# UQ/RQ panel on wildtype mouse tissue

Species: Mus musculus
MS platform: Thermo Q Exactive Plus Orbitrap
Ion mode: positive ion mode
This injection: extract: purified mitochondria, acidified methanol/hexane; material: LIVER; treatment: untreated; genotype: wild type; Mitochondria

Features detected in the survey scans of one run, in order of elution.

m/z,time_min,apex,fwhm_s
620.8,9.74,1.3e4,1
757.7,9.74,1.3e4,2
608.8,9.75,1.5e4,1
714.5,9.75,9.8e4,1
603.5,9.75,4.3e4,3
900.8,9.75,3.6e4,3
760.6,9.75,5.3e4,2
902.8,9.75,2.8e4,1
822.4,9.75,4.1e4,4
928.8,9.76,9.1e4,6
811.6,9.76,5.6e4,9
834.6,9.76,3.5e4,1
782.6,9.76,3.0e4,5
762.5,9.76,5.0e4,7
787.6,9.76,2.6e4,4
886.8,9.76,2.5e4,4
759.5,9.76,1.7e4,3
821.4,9.76,6.3e4,6
760.6,9.76,5.8e4,5
954.8,9.76,5.1e4,4
605.5,9.76,3.5e4,1
776.5,9.76,3.4e4,5
808.6,9.76,2.4e4,4
784.6,9.76,2.1e4,8
604.5,9.76,1.4e4,2
872.7,9.76,5.9e4,5
820.4,9.76,4.8e4,4
926.8,9.76,1.7e4,5
823.5,9.76,1.6e4,7
786.6,9.77,5.6e4,5
900.7,9.77,4.1e4,3
834.6,9.77,3.2e4,1
783.6,9.77,1.6e4,4
610.2,9.77,1.4e4,2
758.6,9.77,4.3e4,2
846.6,9.77,1.9e4,5
814.6,9.77,1.5e4,6
887.8,9.77,1.3e4,5
836.5,9.77,4.7e4,3
620.4,9.77,1.6e4,1
753.5,9.77,1.6e4,9
930.8,9.77,1.5e4,1
603.6,9.78,2.9e4,1
808.6,9.78,2.4e4,2
837.5,9.78,2.7e4,7
734.6,9.78,2.2e4,11
605.6,9.78,3.7e4,1
759.6,9.78,1.8e4,10
834.6,9.78,2.9e4,1
874.7,9.78,1.5e4,1
812.6,9.78,1.3e4,1
605.5,9.79,4.3e4,2
836.5,9.80,4.5e4,9
758.6,9.80,3.8e4,2
859.4,9.80,3.1e4,14
761.6,9.80,2.2e4,2
703.5,9.80,1.3e4,9
860.4,9.81,1.8e4,14
886.8,9.82,1.3e4,4
810.6,9.82,7.1e4,2
857.4,9.82,4.8e4,12
808.6,9.83,1.5e4,2
872.7,9.83,3.0e4,6
605.6,9.83,3.6e4,2
758.6,9.83,3.3e4,2
761.6,9.84,1.7e4,1
856.4,9.84,7.5e4,11
855.4,9.84,6.4e4,3
846.6,9.84,1.3e4,1
834.6,9.85,1.9e4,3
944.3,9.85,1.4e4,4
623.5,9.85,1.0e5,7
760.6,9.85,3.8e4,4
627.5,9.85,1.5e4,9
946.3,9.85,1.3e4,6
605.5,9.85,3.1e4,2
982.3,9.85,1.3e4,6
603.5,9.86,2.2e4,2
761.6,9.86,1.9e4,6
776.5,9.87,1.3e4,3
758.6,9.87,2.7e4,2
900.7,9.87,1.5e4,1
864.4,9.87,2.4e4,4
714.5,9.87,7.6e4,9
739.5,9.88,5.4e4,8
808.6,9.88,1.3e4,4
810.6,9.89,5.6e4,1
758.6,9.89,2.4e4,1
767.5,9.89,6.4e4,8
603.5,9.89,1.9e4,2
605.5,9.90,2.6e4,1
760.6,9.90,3.5e4,8
758.6,9.90,3.1e4,8
880.4,9.91,1.3e4,12
663.5,9.91,5.9e4,11
818.4,9.91,3.6e4,11
605.5,9.91,2.8e4,2
900.7,9.93,1.6e4,4
767.5,9.93,7.0e4,2
603.5,9.93,1.6e4,1
605.5,9.93,2.6e4,1
611.2,9.93,1.4e4,7
864.4,9.94,2.9e4,8
819.4,9.94,1.9e4,11
900.7,9.94,1.5e4,1
605.5,9.95,2.6e4,1
738.5,9.95,8.0e4,3
878.4,9.95,1.4e4,11
649.5,9.96,1.3e4,5
603.5,9.96,1.9e4,2
605.5,9.97,2.4e4,1
625.5,9.97,2.1e4,12
810.6,9.97,6.1e4,5
761.6,9.97,1.5e4,4
865.5,9.98,1.7e4,9
803.5,9.98,1.6e4,9
872.7,9.98,2.2e4,6
663.5,9.98,5.9e4,2
620.4,9.98,1.9e4,3
605.5,9.98,2.5e4,2
900.7,9.99,1.6e4,7
762.5,9.99,2.3e4,2
742.5,9.99,1.9e4,9
649.5,9.99,1.4e4,4
603.5,9.99,1.7e4,1
886.4,10.01,2.2e4,7
603.5,10.01,1.7e4,2
686.3,10.01,1.6e4,1
762.5,10.02,3.3e4,2
867.4,10.02,1.3e4,3
813.5,10.02,4.4e4,7
866.4,10.03,2.9e4,3
944.5,10.03,2.7e4,2
624.9,10.03,1.4e4,1
814.5,10.03,1.9e4,6
644.8,10.03,1.4e4,1
876.5,10.03,4.4e4,2
762.5,10.03,3.6e4,1
758.6,10.03,1.6e4,1
784.5,10.03,1.5e4,3
834.5,10.03,3.1e4,3
812.5,10.04,8.7e4,8
762.5,10.04,4.1e4,2
636.4,10.04,1.2e4,1
619.3,10.05,1.4e4,3
603.5,10.05,1.4e4,2
872.7,10.06,1.7e4,2
649.5,10.06,1.4e4,1
810.6,10.07,4.4e4,4
824.5,10.07,3.4e4,3
902.7,10.07,1.4e4,2
802.5,10.07,9.2e4,2
649.5,10.07,1.9e4,1
761.6,10.07,1.4e4,3
758.6,10.08,2.0e4,3
603.5,10.08,1.7e4,2
828.5,10.08,1.8e4,7
762.5,10.08,2.8e4,2
836.5,10.08,2.1e4,4
625.5,10.09,2.1e4,6
605.5,10.09,2.3e4,3
759.6,10.10,1.3e4,3
625.5,10.10,2.5e4,2
834.6,10.10,1.4e4,5
650.5,10.10,1.4e4,2
872.7,10.11,2.1e4,4
603.5,10.11,1.7e4,2
612.2,10.11,1.7e4,9
664.5,10.12,5.0e4,7
708.5,10.12,2.1e4,6
856.4,10.12,1.7e4,8
810.6,10.12,5.8e4,7
714.5,10.12,4.4e4,15
760.6,10.12,3.4e4,3
902.7,10.12,1.3e4,3
610.2,10.12,3.2e4,23
605.5,10.14,2.5e4,1
834.6,10.14,1.3e4,1
859.4,10.14,1.3e4,5
760.6,10.15,3.1e4,1
625.5,10.15,2.7e4,3
821.4,10.15,1.6e4,15
834.6,10.15,1.4e4,1
760.6,10.16,3.6e4,1
854.4,10.16,2.6e4,12
872.7,10.16,2.1e4,3
649.5,10.16,3.1e4,5
603.5,10.16,1.7e4,1
836.5,10.16,2.4e4,8
759.6,10.16,1.4e4,15
624.5,10.17,7.6e4,39
605.5,10.17,2.4e4,1
784.6,10.17,1.3e4,11
834.6,10.17,1.3e4,2
928.8,10.18,3.5e4,4
760.6,10.18,3.7e4,1
758.6,10.19,3.0e4,9
663.5,10.19,8.5e4,13
625.5,10.19,2.9e4,1
834.6,10.19,1.3e4,2
872.7,10.20,2.6e4,12
605.5,10.20,2.5e4,1
603.5,10.20,1.8e4,2
605.5,10.21,2.2e4,1
649.5,10.21,3.0e4,3
762.5,10.21,4.0e4,7
620.4,10.21,1.7e4,11
603.5,10.22,1.8e4,2
848.5,10.22,1.7e4,27
762.5,10.23,4.5e4,1
764.8,10.23,2.0e4,2
605.5,10.23,2.2e4,1
902.8,10.23,1.4e4,15
876.6,10.24,1.3e4,10
649.5,10.24,3.3e4,1
605.5,10.24,2.2e4,1
836.5,10.24,2.1e4,1
760.6,10.25,3.8e4,3
834.6,10.25,1.4e4,3
763.5,10.25,2.5e4,16
663.5,10.25,8.2e4,2
610.2,10.26,3.3e4,4
649.5,10.26,3.3e4,1
612.2,10.26,1.7e4,13
836.5,10.26,2.2e4,7
784.6,10.27,1.5e4,1
664.5,10.27,5.8e4,4
605.5,10.27,2.5e4,3
611.2,10.27,2.1e4,20
834.6,10.27,1.5e4,2
760.6,10.28,3.5e4,2
625.5,10.28,3.0e4,1
752.5,10.28,2.3e4,26
663.5,10.28,8.4e4,1
760.6,10.29,3.8e4,2
834.6,10.29,1.5e4,1
650.5,10.30,1.8e4,3
761.6,10.31,1.9e4,13
834.6,10.31,1.7e4,2
788.6,10.31,1.7e4,22
650.5,10.32,2.0e4,1
762.5,10.33,6.3e4,6
664.5,10.33,5.8e4,4
760.2,10.33,1.9e4,25
625.5,10.33,3.6e4,4
610.2,10.34,3.3e4,2
601.5,10.34,2.1e4,17
900.7,10.34,1.9e4,56
760.6,10.34,3.8e4,2
649.5,10.35,4.0e4,5
663.5,10.35,8.9e4,3
641.4,10.35,1.3e4,4
760.6,10.35,3.5e4,1
709.5,10.35,1.6e4,16
625.5,10.36,3.2e4,1
603.5,10.36,1.7e4,3
649.5,10.37,3.2e4,2
605.5,10.37,2.1e4,2
764.2,10.37,1.6e4,1
762.5,10.37,7.3e4,4
625.5,10.37,3.8e4,1
610.2,10.37,2.9e4,1
650.5,10.37,1.8e4,12
758.6,10.38,3.0e4,42
620.4,10.38,2.1e4,10
649.5,10.38,3.3e4,1
625.5,10.38,3.9e4,1
759.6,10.39,1.4e4,1
834.6,10.39,1.3e4,1
836.5,10.40,2.1e4,2
768.5,10.40,5.0e4,9
763.5,10.40,3.6e4,9
625.5,10.41,4.0e4,2
610.2,10.41,2.9e4,1
836.5,10.41,2.0e4,1
768.5,10.41,5.6e4,1
611.2,10.42,1.8e4,2
872.7,10.42,2.0e4,5
834.6,10.43,1.3e4,2
836.5,10.43,2.4e4,14
610.2,10.43,3.2e4,2
762.5,10.44,7.4e4,3
625.5,10.44,3.9e4,2
760.6,10.44,3.7e4,3
605.5,10.44,2.0e4,3
692.5,10.44,1.3e4,31
762.5,10.45,7.6e4,2
625.5,10.45,4.1e4,1
601.5,10.45,1.9e4,3
603.5,10.45,1.5e4,1
759.6,10.45,1.3e4,4
663.5,10.45,8.9e4,2
768.5,10.45,6.8e4,3
611.2,10.45,2.0e4,4
612.2,10.45,1.8e4,10
834.6,10.45,1.3e4,3
846.6,10.46,1.3e4,13
840.4,10.46,1.5e4,29
649.5,10.47,3.2e4,5
690.5,10.47,3.8e4,14
605.5,10.47,2.0e4,2
760.6,10.48,3.4e4,1
626.5,10.48,1.7e4,3
603.5,10.48,1.6e4,4
623.5,10.48,8.8e4,3
762.5,10.48,8.3e4,3
663.5,10.49,8.8e4,1
760.6,10.49,3.8e4,1
708.5,10.49,3.5e4,59
872.7,10.50,2.1e4,6
810.6,10.50,5.7e4,31
625.5,10.50,4.7e4,4
600.5,10.50,3.0e4,26
760.6,10.50,3.6e4,1
605.5,10.50,2.1e4,1
691.5,10.50,1.9e4,37
834.6,10.51,1.4e4,2
664.5,10.51,6.2e4,8
759.6,10.52,1.3e4,2
760.6,10.52,3.4e4,1
605.5,10.52,2.3e4,2
603.5,10.52,1.7e4,4
625.5,10.53,5.1e4,1
611.2,10.53,1.9e4,2
663.5,10.53,1.0e5,2
634.5,10.53,1.8e4,18
649.5,10.54,3.0e4,3
605.5,10.54,2.1e4,2
714.5,10.54,1.8e4,12
760.6,10.54,3.5e4,2
778.5,10.55,1.3e4,12
625.5,10.56,5.8e4,2
763.5,10.56,4.2e4,12
832.2,10.56,2.3e4,56
612.2,10.57,1.7e4,23
834.6,10.57,1.5e4,19
649.5,10.58,2.6e4,3
872.7,10.58,2.1e4,2
760.6,10.58,3.9e4,2
610.2,10.59,3.2e4,16
749.5,10.60,1.6e4,12
611.2,10.60,1.5e4,1
663.5,10.60,9.8e4,1
760.6,10.60,3.6e4,1
625.5,10.60,5.6e4,2
738.5,10.60,2.5e4,11
872.7,10.60,1.6e4,1
846.6,10.60,1.4e4,8
762.5,10.61,8.8e4,6
624.5,10.61,3.1e4,8
603.5,10.61,1.5e4,1
601.5,10.61,2.3e4,17
663.5,10.64,9.7e4,1
627.5,10.64,1.6e4,27
605.5,10.64,2.2e4,5
625.5,10.65,5.7e4,3
760.6,10.65,3.8e4,1
836.5,10.65,2.0e4,2
762.5,10.66,8.0e4,6
761.6,10.67,1.8e4,5
872.7,10.67,2.2e4,6
625.5,10.68,5.6e4,1
600.5,10.69,2.3e4,1
663.5,10.69,1.0e5,1
625.5,10.69,6.2e4,1
760.6,10.70,3.8e4,1
816.6,10.70,1.3e4,10
663.5,10.70,9.9e4,1
625.5,10.70,5.8e4,2
603.5,10.71,1.4e4,2
605.5,10.72,1.6e4,1
760.6,10.72,3.8e4,1
836.5,10.72,2.2e4,16
680.5,10.72,2.6e4,41
872.7,10.72,1.9e4,2
717.5,10.73,8.6e4,7
624.5,10.73,2.4e4,8
763.5,10.73,3.3e4,3
625.5,10.73,6.3e4,2
605.5,10.73,1.8e4,2
761.6,10.73,1.8e4,4
634.5,10.74,2.0e4,17
760.6,10.74,3.7e4,2
603.5,10.75,1.4e4,3
759.6,10.75,1.3e4,2
625.5,10.76,5.8e4,1
763.5,10.76,3.1e4,1
625.5,10.77,6.3e4,1
760.6,10.77,3.6e4,2
649.5,10.77,1.9e4,2
762.5,10.79,6.4e4,1
760.6,10.79,3.5e4,1
603.5,10.79,1.4e4,1
872.7,10.79,2.1e4,4
759.6,10.79,1.5e4,15
605.5,10.80,1.9e4,1
680.5,10.80,2.9e4,10
761.6,10.80,1.6e4,2
762.5,10.80,6.5e4,9
603.5,10.81,1.4e4,2
